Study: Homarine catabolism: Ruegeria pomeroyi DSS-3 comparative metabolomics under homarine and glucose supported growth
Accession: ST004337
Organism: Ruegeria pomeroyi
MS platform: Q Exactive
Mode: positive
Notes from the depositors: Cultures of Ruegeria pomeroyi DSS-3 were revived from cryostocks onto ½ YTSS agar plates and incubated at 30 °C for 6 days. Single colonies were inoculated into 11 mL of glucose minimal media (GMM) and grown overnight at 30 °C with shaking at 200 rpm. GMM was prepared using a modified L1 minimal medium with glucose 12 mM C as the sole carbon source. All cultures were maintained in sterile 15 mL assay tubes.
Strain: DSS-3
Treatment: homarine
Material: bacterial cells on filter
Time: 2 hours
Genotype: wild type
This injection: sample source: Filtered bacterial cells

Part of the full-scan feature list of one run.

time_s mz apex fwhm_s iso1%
714 62.061 8.8e5 141 -
715 346.010 5.0e5 12 11
715 76.040 3.8e5 10 3
717 64.017 2.9e5 123 -
721 188.055 5.0e5 10 8
722 210.037 8.4e5 9 8
722 160.061 2.8e5 10 8
723 134.045 8.7e5 15 4
732 176.103 3.3e5 13 7
732 159.077 2.3e5 13 -
733 276.119 1.0e6 12 11
733 298.101 2.3e5 12 11
734 118.065 3.5e5 15 -
740 167.023 2.1e5 11 -
741 134.081 2.6e5 11 7
746 173.031 3.2e5 11 4
751 118.065 3.3e5 6 -
761 118.065 3.7e5 15 -
762 377.146 1.5e6 12 -
762 372.190 6.5e5 11 -
762 399.145 2.6e5 17 18
782 484.117 3.0e5 17 19
792 60.058 1.9e5 12 -
794 118.065 3.6e5 9 -
798 128.954 4.4e5 86 -
810 118.065 3.5e5 16 -
815 118.065 3.4e5 4 -
816 369.051 3.7e5 16 11
821 60.058 1.9e5 29 -
822 118.065 3.6e5 17 -
839 142.939 2.1e5 13 -
846 613.160 2.3e5 13 28
853 101.071 4.0e5 4 -
853 87.092 3.8e5 4 -
853 141.113 3.2e5 4 6
854 137.983 2.7e5 20 -
854 260.001 2.4e5 18 7
855 133.028 7.6e6 10 0
855 248.022 3.4e6 8 -
855 363.016 1.1e6 8 -
855 230.995 8.9e5 10 -
855 478.010 8.3e5 8 6
855 593.004 8.1e5 8 8
855 707.998 5.2e5 8 14
855 244.024 5.0e5 17 12
855 250.018 3.0e5 10 -
855 60.058 2.2e5 92 -
856 202.997 2.3e5 17 -
856 822.992 2.0e5 9 32
857 118.065 4.3e5 38 -
860 114.092 2.6e5 116 -
870 142.939 2.1e5 31 -
875 104.071 7.1e5 217 5
875 118.065 4.1e5 5 -
877 87.092 2.0e5 4 -
881 118.065 4.3e5 8 -
881 154.990 2.1e5 4 -
891 118.065 3.9e5 6 -
911 118.065 4.0e5 28 -
914 147.100 3.0e5 95 -
917 62.061 6.8e5 238 -
918 148.106 3.7e6 100 1
918 64.017 2.2e5 74 -
922 149.109 4.0e5 96 -
925 165.133 1.0e6 97 -
927 118.065 3.8e5 9 -
934 74.097 1.6e6 307 5
935 118.065 4.1e5 8 -
935 114.092 2.5e5 31 -
939 118.065 3.9e5 4 -
955 118.065 4.1e5 18 -
963 118.065 4.1e5 10 -
974 118.065 3.8e5 8 -
980 118.065 3.8e5 7 -
990 118.065 4.0e5 13 -
998 118.065 3.6e5 5 -
1003 128.954 2.7e5 284 -
1013 118.065 3.8e5 12 -
1017 122.007 2.0e5 177 -
1026 118.065 4.1e5 21 -
1028 104.107 2.7e5 56 -
1028 60.058 2.6e5 92 -
1040 118.065 4.3e5 9 -
1041 94.066 3.4e6 60 7
1042 60.058 2.7e5 24 -
1046 118.065 4.4e5 7 -
1055 114.092 2.7e5 131 -
1059 118.065 4.1e5 9 -
1059 157.074 3.7e5 232 -
1064 60.058 3.0e5 26 -
1072 118.065 4.4e5 9 -
1087 118.065 4.6e5 18 -
1098 118.065 4.2e5 10 -
1106 124.041 2.4e5 60 -
1107 114.092 2.7e5 20 -
1110 60.058 2.8e5 49 -
1111 118.065 4.9e5 14 -
1128 118.065 4.8e5 48 -
1133 124.041 2.2e5 11 -
1136 60.058 2.7e5 10 -
